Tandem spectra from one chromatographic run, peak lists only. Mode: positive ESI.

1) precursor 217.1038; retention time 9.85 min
strong (>30%): 217.1041
medium (5-30%): 133.9303 151.9409 206.1290 194.9901 126.0558 176.9529 96.0926 174.9525 134.9304

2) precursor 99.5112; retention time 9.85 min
strong (>30%): 88.0022 87.0024 88.9995 97.0050 78.9975 87.9723
medium (5-30%): 90.9464

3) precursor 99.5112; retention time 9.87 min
strong (>30%): 88.0035 78.9944 98.0053
medium (5-30%): 87.0028 97.0073 77.9952 88.9987 93.9545

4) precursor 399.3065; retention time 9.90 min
strong (>30%): 399.3072
medium (5-30%): 294.0471 380.2593 396.7595 340.2159 81.0699 86.0993 274.1166 389.2509 321.2130

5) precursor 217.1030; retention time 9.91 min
strong (>30%): 217.1013
medium (5-30%): 135.9252 191.9753 141.0061 169.9488 190.1609 151.9197 176.9490 146.0210 131.0001

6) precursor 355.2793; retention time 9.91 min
strong (>30%): 355.2787
medium (5-30%): 140.9036 265.2539 103.0757 292.1659 331.2940 282.2768 230.1386 135.0021 166.0578

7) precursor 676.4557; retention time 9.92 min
strong (>30%): 184.0704 676.4611
medium (5-30%): 185.0743 411.0270 588.1242 125.0007 533.3403 523.3939 214.1500 80.9470

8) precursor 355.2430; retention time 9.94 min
strong (>30%): 355.2464 331.3012
medium (5-30%): 160.7959 353.2804 115.9674 344.2857 135.0080 171.1175 124.9984 280.9687

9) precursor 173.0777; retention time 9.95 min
strong (>30%): 173.0781
medium (5-30%): 150.0226 169.9730 130.0582 148.9743 151.9373 131.9537 130.9619 152.9645 153.9616

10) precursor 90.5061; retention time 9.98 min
strong (>30%): 88.0030 87.0037 77.9972 78.9991
medium (5-30%): 80.9952 83.9947

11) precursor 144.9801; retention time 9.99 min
strong (>30%): 121.9644
medium (5-30%): 144.9771 117.9776 127.0466 131.9600 107.9517

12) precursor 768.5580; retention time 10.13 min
strong (>30%): 184.0723
medium (5-30%): 627.5319 768.5680 164.0062 766.5316 628.5513 765.5305 577.5167 625.5344
weak (<5%): 185.0766

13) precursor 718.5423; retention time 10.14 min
strong (>30%): 184.0723 577.5145
medium (5-30%): 718.5424 578.5306 185.0779 86.0937 135.1171
weak (<5%): 308.2982 336.9095 280.2701

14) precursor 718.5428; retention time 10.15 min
strong (>30%): 184.0719 577.5180
medium (5-30%): 578.5257 125.0031 177.1085 695.1161 109.1001 239.2373 716.5603 247.2431

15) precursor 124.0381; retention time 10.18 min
strong (>30%): 124.0373
medium (5-30%): 115.9610
weak (<5%): 113.0069 101.0331

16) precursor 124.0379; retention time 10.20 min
strong (>30%): 124.0372
medium (5-30%): 115.9604 113.9639
weak (<5%): 116.9661

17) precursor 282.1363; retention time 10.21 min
strong (>30%): 252.1229
medium (5-30%): 222.1130 214.0969 264.1293 223.1195 218.9400 226.9615 208.1042 243.1227 259.1335

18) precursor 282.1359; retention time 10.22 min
strong (>30%): 282.1362 252.1273
medium (5-30%): 223.1200 264.1259 275.8683 114.1260 139.0766 142.1200 149.1291 223.1687

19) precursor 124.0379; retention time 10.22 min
strong (>30%): 124.0378
weak (<5%): 115.9648 113.9559

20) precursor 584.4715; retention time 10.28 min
strong (>30%): 584.4772
medium (5-30%): 371.2242 177.1151 133.0833 567.4487 372.2244 89.0548 475.2154 125.0954 181.9583

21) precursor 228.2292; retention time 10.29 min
strong (>30%): 228.2308
medium (5-30%): 205.0045 90.9771 203.1361 132.9593 186.9555
weak (<5%): 86.9966 187.9552 120.9594 145.9643

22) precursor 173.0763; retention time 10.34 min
strong (>30%): 173.0767
medium (5-30%): 151.9407 101.9844 125.9631 130.9319 133.9129 149.9392

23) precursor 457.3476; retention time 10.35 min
strong (>30%): 457.3492
weak (<5%): 85.0254 298.9838 173.0265 393.3213 264.2737 315.2946 436.0584 434.8185 425.7600

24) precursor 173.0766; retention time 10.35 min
strong (>30%): 173.0740
medium (5-30%): 155.9766 155.9563 158.0762 154.9621 167.9718 111.8408 112.0960 87.0418
weak (<5%): 111.9975

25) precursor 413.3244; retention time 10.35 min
strong (>30%): 413.3231
medium (5-30%): 136.9314 339.2180 371.2612 86.0950 345.2129
weak (<5%): 392.2616 318.1847 337.2027 181.0351

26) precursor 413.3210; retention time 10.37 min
strong (>30%): 413.3203
medium (5-30%): 411.7643 371.2583 136.9354 335.1834
weak (<5%): 392.7463 337.2336 394.2820 362.7748 190.8997

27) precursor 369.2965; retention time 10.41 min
strong (>30%): 369.2952
medium (5-30%): 103.0853 143.9695 132.9876 322.3753 367.1597 265.1764 312.2400 85.0744 288.8318

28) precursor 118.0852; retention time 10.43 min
strong (>30%): 118.0856
weak (<5%): 98.9716

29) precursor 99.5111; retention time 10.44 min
strong (>30%): 88.0037 97.0095 78.9975 89.0007
medium (5-30%): 79.9929

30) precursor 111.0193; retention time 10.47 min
strong (>30%): 88.0029 97.0092
medium (5-30%): 100.0122 106.0155 91.0096 105.9911 87.0012 78.9997 98.0006 92.0046

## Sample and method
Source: Mus musculus
MS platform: Bruker impact HD (Q-TOF)
Time: embryonic day 15.5
Title: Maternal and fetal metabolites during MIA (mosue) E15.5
